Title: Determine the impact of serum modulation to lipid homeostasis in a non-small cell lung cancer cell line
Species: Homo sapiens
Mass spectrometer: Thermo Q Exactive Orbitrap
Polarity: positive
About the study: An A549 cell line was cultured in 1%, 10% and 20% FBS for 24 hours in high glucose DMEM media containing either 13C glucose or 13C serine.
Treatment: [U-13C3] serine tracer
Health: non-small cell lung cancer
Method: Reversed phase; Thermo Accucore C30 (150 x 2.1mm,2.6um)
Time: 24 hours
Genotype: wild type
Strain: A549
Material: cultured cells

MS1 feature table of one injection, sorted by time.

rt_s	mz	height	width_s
1111	651.532	2.4e5	6
1111	675.506	2.2e5	9
1111	388.393	2.0e5	118
1111	1226.339	1.9e5	4
1111	707.596	1.4e5	13
1112	876.567	3.7e5	10
1112	783.635	3.0e5	7
1112	605.550	2.7e5	6
1112	382.279	2.2e5	1036
1112	758.599	1.8e5	5
1112	888.441	1.7e5	18
1112	492.440	5.9e5	11
1112	521.438	4.4e5	9
1112	508.019	2.4e5	4
1112	475.413	1.7e5	3
1112	851.250	1.7e5	15
1112	822.599	1.5e5	5
1113	694.528	5.4e5	7
1113	568.077	2.9e5	3
1113	848.629	2.6e5	9
1113	818.353	2.0e5	4
1113	588.352	1.5e5	8
1113	271.205	1.4e5	7
1113	1148.323	1.3e5	6
1113	702.213	3.4e5	114
1113	1097.634	3.3e5	6
1113	922.287	1.8e5	5
1113	728.601	1.7e5	4
1113	626.659	1.7e5	6
1113	848.513	1.6e5	7
1113	741.557	1.5e5	5
1113	549.046	1.4e5	4
1113	594.160	1.4e5	7
1113	563.466	1.3e5	6
1113	367.268	1.3e5	11
1114	624.235	4.3e5	10
1114	757.593	4.2e5	23
1114	596.221	1.9e5	15
1114	556.172	1.7e5	45
1114	752.603	1.7e5	11
1114	698.357	1.6e5	9
1114	952.814	1.5e5	3
1114	551.502	1.4e5	5
1114	292.132	1.3e5	5
1114	1146.327	1.3e5	3
1114	497.258	9.0e4	7
1115	776.229	2.2e5	12
1115	411.361	1.6e5	5
1115	877.572	1.5e5	9
1115	512.416	1.4e5	77
1115	1144.350	2.0e5	5
1115	1098.638	2.0e5	5
1115	865.641	1.7e5	9
1115	848.557	1.6e5	7
1116	454.337	2.0e5	18
1116	600.467	1.4e5	49
1116	810.092	1.1e5	6
1116	512.379	9.9e4	10
1116	607.390	2.3e5	14
1116	620.564	2.1e5	6
1116	612.162	1.5e5	51
1116	572.488	1.4e5	6
1117	780.587	5.8e5	9
1117	859.601	2.6e5	6
1117	585.523	2.4e5	7
1117	908.237	1.6e5	17
1117	797.080	1.6e5	6
1117	360.323	1.2e5	5
1117	557.408	1.2e5	10
1117	802.570	2.3e5	9
1117	1147.325	1.5e5	11
1118	757.621	3.9e5	9
1118	846.635	3.2e5	10
1118	861.668	2.7e5	8
1118	609.523	2.7e5	5
1118	908.619	1.9e5	11
1118	956.847	1.5e5	14
1119	498.363	3.5e5	981
1119	858.598	3.0e5	14
1119	780.554	1.7e5	6
1119	747.599	1.4e5	11
1119	789.519	1.2e5	4
1119	807.606	1.2e5	5
1119	470.259	1.1e5	29
1119	694.564	1.1e5	7
1119	333.299	1.1e5	13
1119	819.375	4.6e5	5
1119	796.298	2.8e5	6
1119	1177.880	1.5e5	2
1119	807.572	1.2e5	9
1119	380.241	1.2e5	46
1119	420.222	1.1e5	5
1120	399.250	1.6e5	10
1120	705.589	1.3e5	7
1120	538.285	9.3e4	4
1121	910.630	1.6e5	13
1121	804.489	1.4e5	13
1121	572.488	1.4e5	11
1121	666.637	3.2e5	7
1121	773.613	1.7e5	10
1121	570.508	1.4e5	6
1121	249.133	1.3e5	15
1121	816.626	1.3e5	9
1121	710.508	1.2e5	4
1121	820.581	1.2e5	15
1121	369.428	1.0e5	15
1122	714.542	6.5e5	10
1122	605.550	5.2e5	9
1122	744.206	4.1e5	9
1122	764.558	2.7e5	13
1122	660.540	1.4e5	7
1122	972.250	1.0e5	8
1122	577.494	9.2e4	5
1122	704.521	9.1e4	5
1123	521.503	5.6e5	25
1123	341.304	1.3e5	7
1123	334.185	1.1e5	11
1123	503.107	1.1e5	5
1123	790.557	5.4e5	11
1123	806.508	2.7e5	6
1123	815.551	2.6e5	14
1123	1036.261	1.1e5	11
1123	817.590	1.1e5	5
1123	1100.273	9.9e4	10
1124	541.538	5.4e5	6
1124	524.530	1.3e5	4
1124	1228.298	1.2e5	5
1124	848.514	1.0e5	7
1124	438.306	9.0e4	3
1124	812.516	5.4e5	9
1124	791.560	5.1e5	10
1124	1040.334	3.6e5	6
1124	564.524	2.7e5	5
1124	808.619	2.0e5	24
1124	562.517	1.1e5	5
1124	292.132	1.0e5	6
1124	403.232	9.2e4	10
1125	815.624	6.6e5	23
1125	765.643	4.4e5	8
1125	712.607	2.1e5	7
1125	816.550	1.7e5	10
1125	360.362	9.8e4	11
1125	853.634	8.6e4	4
1125	250.038	8.3e4	4
1125	850.631	2.0e5	27
1126	828.640	3.7e5	9
1126	783.607	3.4e5	13
1126	596.524	1.2e5	10
1126	670.242	1.1e5	7
1126	809.623	9.8e4	3
1127	851.629	5.0e5	9
1127	866.540	1.2e5	10
1127	821.586	9.0e4	7
1127	867.544	1.7e5	10
1127	816.586	1.6e5	17
1127	509.474	1.2e5	6
1128	690.544	1.8e5	15
1128	708.545	1.0e5	4
1128	357.066	9.6e4	22
1128	288.257	2.9e5	5
1128	924.268	1.1e5	10
1128	235.118	1.0e5	16
1128	664.528	8.5e4	6
1129	332.320	4.7e5	6
1129	708.510	4.6e5	38
1129	596.469	2.6e5	6
1129	1056.273	2.4e5	8
1129	603.571	2.3e5	5
1129	788.515	2.0e5	8
1129	282.279	1.6e5	7
1129	535.545	1.3e5	6
1129	290.159	9.7e4	6
1129	670.562	9.6e4	6
1129	1057.274	2.5e5	9
1129	574.533	1.4e5	5
1129	840.525	1.3e5	11
1129	572.307	9.1e4	5
1130	559.517	2.3e5	6
1130	248.058	1.4e5	35
1130	851.557	1.1e5	7
1130	598.486	1.0e5	7
1131	582.592	2.3e5	7
1131	686.555	2.0e5	21
1131	685.435	1.6e5	26
1131	840.588	1.2e5	6
1132	809.652	6.0e5	11
1132	348.201	3.5e5	248
1132	283.121	8.6e4	9
1132	585.523	2.0e5	6
1132	611.539	1.2e5	6
1132	796.522	1.1e5	7
1132	590.228	1.0e5	20
1133	709.514	2.0e5	37
1133	876.646	1.2e5	5
1133	804.489	9.1e4	6
1133	608.524	8.6e4	3
1133	553.368	3.1e5	9
1134	770.508	2.0e5	6
1134	310.143	9.8e4	3
1134	865.644	8.2e4	2
1135	663.495	6.0e5	7
1135	729.552	3.5e5	7
1135	556.296	8.5e4	6
1135	538.145	8.4e4	8
1135	689.511	2.2e5	7
1135	596.328	2.2e5	22
1135	861.616	1.7e5	12
1135	914.662	1.3e5	22
1135	563.551	1.2e5	5
1135	541.291	1.1e5	10
1135	557.409	9.1e4	7
1135	615.450	8.6e4	6
1135	403.232	8.3e4	6
1136	540.534	2.8e5	6
1136	635.539	2.4e5	7
1136	679.469	1.8e5	8
1136	641.514	1.6e5	6
1136	549.415	1.5e5	7
1136	1146.326	9.0e4	5
1136	806.604	8.9e4	6
1136	721.581	5.1e5	6
1136	401.075	1.1e5	11
1136	844.620	8.7e4	8
1136	718.385	8.5e4	6
1137	820.521	2.6e5	6
1137	645.273	1.0e5	4
1137	1280.854	9.7e4	4
1137	860.614	2.9e5	10
1137	756.531	1.4e5	6
1137	300.061	1.4e5	14
1137	934.637	1.3e5	5
1137	741.196	1.3e5	5
1137	578.437	1.2e5	6
1137	708.545	1.1e5	11
1137	693.695	1.0e5	6
1137	240.232	1.0e5	10
1137	283.030	9.5e4	6
1137	1265.836	8.8e4	5
1137	287.079	8.7e4	7
1137	915.666	8.5e4	8
1138	281.050	2.1e5	11
1138	725.162	2.0e5	7
1138	820.584	1.6e5	6
1138	420.222	1.3e5	22
1138	765.213	1.2e5	6
1138	906.671	1.0e5	11
1139	503.107	3.8e5	10
1139	786.251	2.8e5	7
1139	798.588	2.3e5	13
1139	415.036	1.7e5	12
1139	359.028	1.5e5	17
1139	413.120	1.2e5	13
1139	269.153	1.1e5	11
1139	224.063	9.4e4	13
1139	227.022	8.5e4	5
1139	773.614	4.9e5	5
1139	782.545	3.3e5	6
1139	692.691	1.8e5	10
1139	322.077	1.7e5	194
1139	722.703	1.2e5	5
1139	998.309	9.3e4	3
1139	332.330	9.0e4	7
1140	360.323	1.6e5	20
1140	798.655	1.4e5	11
1140	821.588	1.1e5	3
1140	778.230	1.0e5	25
1140	269.069	8.9e4	5
1140	754.534	2.2e5	9
1140	322.185	1.1e5	15
1141	596.565	3.3e5	6
1141	754.574	2.7e5	5
1141	781.549	1.4e5	6
1141	287.200	1.0e5	9
1141	797.651	2.5e5	13
1141	653.663	1.6e5	7
1141	842.601	1.5e5	12
1141	1198.632	1.4e5	4
1141	604.347	1.1e5	13
1141	298.081	8.8e4	8
1142	920.352	5.2e5	5
1142	591.533	2.4e5	7
1142	698.510	1.3e5	6
1142	292.132	1.2e5	10
1142	852.248	1.1e5	6
1142	572.306	1.1e5	5
1142	901.321	1.0e5	2
1142	530.311	9.9e4	12
1142	301.179	9.6e4	5
1143	816.588	2.9e5	13
1143	898.249	2.5e5	5
1143	1223.343	1.3e5	5
1143	752.639	1.3e5	5
1143	972.249	1.1e5	28
1143	629.550	9.9e4	5
1143	497.258	9.6e4	18
1143	588.316	9.1e4	9
1143	652.659	3.5e5	7
1143	364.260	2.5e5	7
1143	477.477	2.4e5	29
1143	827.662	2.0e5	9
1143	1197.627	1.9e5	5
1143	764.557	1.2e5	7
1143	763.415	1.2e5	20
1143	209.080	1.0e5	13
1144	462.297	2.1e5	6
1144	605.622	2.1e5	7
1144	772.522	1.7e5	5
1144	419.315	1.6e5	46
1144	484.348	1.3e5	95
1144	603.606	1.2e5	5
1144	299.200	1.2e5	18
1144	541.291	1.0e5	6
1144	622.649	5.2e5	7
1144	740.500	2.2e5	6
1144	406.138	1.5e5	32
1144	510.524	1.3e5	5
1144	465.215	1.2e5	11
1144	716.199	1.1e5	7
1144	1072.306	1.0e5	11
1144	366.372	9.9e4	4
1144	378.211	9.4e4	6
1144	269.068	9.1e4	4
1144	360.362	8.7e4	7
1145	780.580	6.1e5	10
1145	587.540	4.2e5	7
1145	780.211	1.6e5	18
1145	847.640	1.2e5	16
1145	322.294	8.2e4	6
1145	700.572	2.0e5	19
1145	334.185	1.0e5	18
1145	1100.275	9.6e4	7
1145	557.409	8.5e4	6
1146	751.543	3.8e5	10
1146	586.541	3.3e5	4
1147	579.438	4.2e5	5
1147	541.482	1.6e5	3
1147	1036.261	1.3e5	10
1147	408.222	9.4e4	5
1147	227.022	8.2e4	5
1147	586.307	3.4e5	967
1147	891.337	2.5e5	5
1147	324.201	2.4e5	36
1147	1309.060	2.0e5	6
1147	781.584	1.9e5	9
1147	588.353	1.4e5	31
1147	496.275	1.3e5	30
1147	318.190	1.1e5	6
1147	542.390	1.1e5	7
1147	269.189	9.9e4	22
1147	290.159	9.8e4	6
1147	283.121	9.8e4	17
1148	874.310	3.0e5	5
1148	1129.955	1.3e5	4
1148	1287.079	1.1e5	3
1148	358.367	1.0e5	6
1148	1378.324	9.5e4	6
1148	538.286	9.0e4	7
1148	698.593	9.0e4	9
1148	612.543	5.2e5	7
1148	1114.353	3.3e5	6
1148	361.273	2.2e5	6
1148	790.512	2.1e5	8
1148	758.546	1.8e5	10
1148	664.527	1.6e5	10
1148	719.545	1.5e5	9
1148	241.101	1.3e5	34
1148	394.196	1.2e5	5
1148	908.235	1.1e5	13
1148	484.282	1.1e5	4
1149	796.521	6.5e5	7
1149	612.556	4.3e5	7
1149	1335.075	2.7e5	7
1149	670.561	2.4e5	13
1149	567.499	2.2e5	5
1149	1313.095	1.8e5	6
1149	1310.065	1.5e5	7
1149	1118.350	1.3e5	5
1149	232.358	1.0e5	9
1149	684.576	1.0e5	13
1149	424.363	9.8e4	6
1149	524.540	9.8e4	7
1149	788.573	8.6e4	11
1149	634.539	5.0e5	6
1149	866.654	2.7e5	21
1149	678.544	2.3e5	6
1149	1155.970	2.2e5	5
1149	801.648	1.9e5	7
1149	392.292	1.5e5	6
1150	775.629	6.4e5	13
1150	804.588	3.1e5	7
1150	1115.353	2.9e5	6
1150	639.496	1.2e5	6
1150	287.200	8.9e4	8
1151	605.453	5.8e5	6
1151	731.578	2.2e5	5
1151	593.514	1.3e5	4
1151	613.547	1.3e5	5
1151	1181.987	1.1e5	6
1151	301.179	9.0e4	2
1151	1361.092	1.8e5	5
